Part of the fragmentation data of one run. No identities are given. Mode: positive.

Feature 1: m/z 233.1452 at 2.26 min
ProductMz	Abund
83.060	9
103.054	7
110.072	100
120.080	7
129.104	11
136.076	7
156.076	6
166.061	11
178.133	20
179.137	7

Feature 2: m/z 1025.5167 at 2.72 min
ProductMz	Abund
215.139	4
230.114	100
231.117	12
243.134	7
329.182	8
332.145	7
571.309	38
572.312	8
575.280	4
603.314	9

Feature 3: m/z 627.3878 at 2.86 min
ProductMz	Abund
169.138	30
183.155	29
197.134	60
211.150	36
217.125	100
244.136	66
312.200	53
318.173	42
411.271	65
627.387	60

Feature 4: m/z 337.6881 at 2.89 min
ProductMz	Abund
84.047	22
110.074	14
130.054	68
136.080	61
143.122	79
147.080	82
227.111	37
233.134	63
244.135	100
261.130	21

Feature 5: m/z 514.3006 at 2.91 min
ProductMz	Abund
155.086	74
169.139	24
187.077	25
197.134	31
243.140	35
256.137	22
284.132	92
415.230	100
416.232	22
514.301	39

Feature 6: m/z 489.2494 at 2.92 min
ProductMz	Abund
120.084	17
147.081	8
217.140	40
218.143	7
244.136	25
245.121	100
246.125	10
341.190	17
342.193	5
392.191	5

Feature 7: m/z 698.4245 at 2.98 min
ProductMz	Abund
183.154	41
211.150	51
217.124	74
268.172	22
294.188	20
312.199	100
313.202	17
318.174	41
482.309	23
528.315	47

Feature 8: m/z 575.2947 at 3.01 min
ProductMz	Abund
120.084	45
216.103	14
217.139	84
226.124	30
245.134	50
331.168	62
428.224	100
429.225	18
573.327	33
575.296	23

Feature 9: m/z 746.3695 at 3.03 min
ProductMz	Abund
217.138	68
226.160	20
244.171	95
245.174	12
259.081	19
315.173	11
488.296	14
682.369	62
683.372	22
746.369	100

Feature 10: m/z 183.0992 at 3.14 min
ProductMz	Abund
115.059	44
116.060	4
129.074	3
140.055	2
141.063	3
142.071	11
167.069	2
168.075	10
181.083	2
183.099	100

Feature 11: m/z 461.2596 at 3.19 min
ProductMz	Abund
101.075	6
104.057	4
113.076	3
120.087	4
157.104	41
183.156	11
201.130	3
205.108	20
229.163	100
230.166	10

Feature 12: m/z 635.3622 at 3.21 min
ProductMz	Abund
211.152	5
217.128	37
245.137	8
277.095	6
296.170	8
314.183	100
315.185	16
391.247	5
419.243	5
427.269	5

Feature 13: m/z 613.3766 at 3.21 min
ProductMz	Abund
155.088	35
169.140	21
197.136	19
284.135	100
369.226	26
383.206	41
397.222	37
496.293	22
514.304	37
613.377	47

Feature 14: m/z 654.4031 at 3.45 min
ProductMz	Abund
183.156	14
200.146	18
211.152	20
216.105	10
229.163	22
308.207	12
326.218	45
330.213	22
427.270	100
428.272	28

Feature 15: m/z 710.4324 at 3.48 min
ProductMz	Abund
199.114	28
211.151	34
215.147	100
272.170	50
280.176	36
326.183	27
393.261	27
439.302	26
496.294	31
710.429	57

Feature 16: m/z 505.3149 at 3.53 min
ProductMz	Abund
86.099	3
136.080	36
137.083	3
183.154	7
229.161	100
230.164	11
249.166	15

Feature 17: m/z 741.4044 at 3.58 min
ProductMz	Abund
155.085	24
183.152	22
217.137	22
230.118	91
337.228	45
365.224	32
484.298	58
512.293	49
513.296	19
741.404	100

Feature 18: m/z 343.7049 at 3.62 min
ProductMz	Abund
112.088	53
127.088	28
155.084	27
157.110	19
169.110	91
186.137	50
197.105	41
214.132	100
217.135	18
229.156	26

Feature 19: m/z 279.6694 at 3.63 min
ProductMz	Abund
98.060	12
103.057	30
120.081	100
121.086	10
166.088	9
171.151	52
182.119	23
183.125	12
199.145	17
263.143	12

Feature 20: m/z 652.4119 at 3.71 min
ProductMz	Abund
169.137	6
183.152	5
197.132	6
211.148	9
214.122	23
229.159	45
230.160	5
247.115	8
326.212	100
327.215	19

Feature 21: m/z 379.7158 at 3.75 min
ProductMz	Abund
118.089	18
120.084	39
143.122	25
171.117	24
183.117	20
199.112	39
217.138	100
227.108	23
229.123	24
245.132	46

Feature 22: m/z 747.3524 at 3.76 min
ProductMz	Abund
129.105	7
147.116	11
226.160	13
229.158	13
232.068	8
244.171	100
245.173	16
357.118	32
358.121	6
747.353	76

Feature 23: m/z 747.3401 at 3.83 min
ProductMz	Abund
147.113	18
226.155	20
229.155	36
230.114	12
244.130	13
244.166	100
263.140	14
357.112	34
360.192	12
747.340	90

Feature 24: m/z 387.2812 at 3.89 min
ProductMz	Abund
110.075	8
116.074	3
120.085	5
178.124	28
188.076	3
196.135	4
205.136	100
206.138	13
207.141	3
376.207	3

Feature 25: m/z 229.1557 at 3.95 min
ProductMz	Abund
154.067	13
155.062	6
173.031	6
180.064	6
181.077	22
182.085	29
183.089	13
214.057	100
214.090	6
215.063	28

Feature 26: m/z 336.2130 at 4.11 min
ProductMz	Abund
86.098	11
98.061	16
120.082	100
126.056	17
167.119	15
169.134	9
171.152	44
195.115	15
199.146	18
217.135	20

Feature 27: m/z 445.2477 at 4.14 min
ProductMz	Abund
127.087	15
136.077	100
137.080	12
155.083	36
217.135	50
229.156	60
235.145	23
245.130	28
286.177	18
383.230	17

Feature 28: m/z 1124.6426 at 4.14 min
ProductMz	Abund
342.183	21
583.326	61
781.463	46
782.469	22
827.435	58
828.437	31
880.536	33
926.504	86
927.507	41
1124.641	100

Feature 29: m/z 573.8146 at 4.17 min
ProductMz	Abund
120.082	27
171.151	40
183.150	33
211.148	33
215.136	25
217.134	45
229.156	100
230.117	25
263.140	27
473.280	29

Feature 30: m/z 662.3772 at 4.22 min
ProductMz	Abund
197.130	14
229.156	10
245.116	100
246.118	14
298.178	18
342.184	14
397.247	25
455.269	13
496.315	23
583.327	17

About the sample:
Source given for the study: environmental samples
Acquired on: maXis
Preparation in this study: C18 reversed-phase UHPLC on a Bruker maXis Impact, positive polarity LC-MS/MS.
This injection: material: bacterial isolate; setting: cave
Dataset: Cave Bacteria Metabolic Profiling
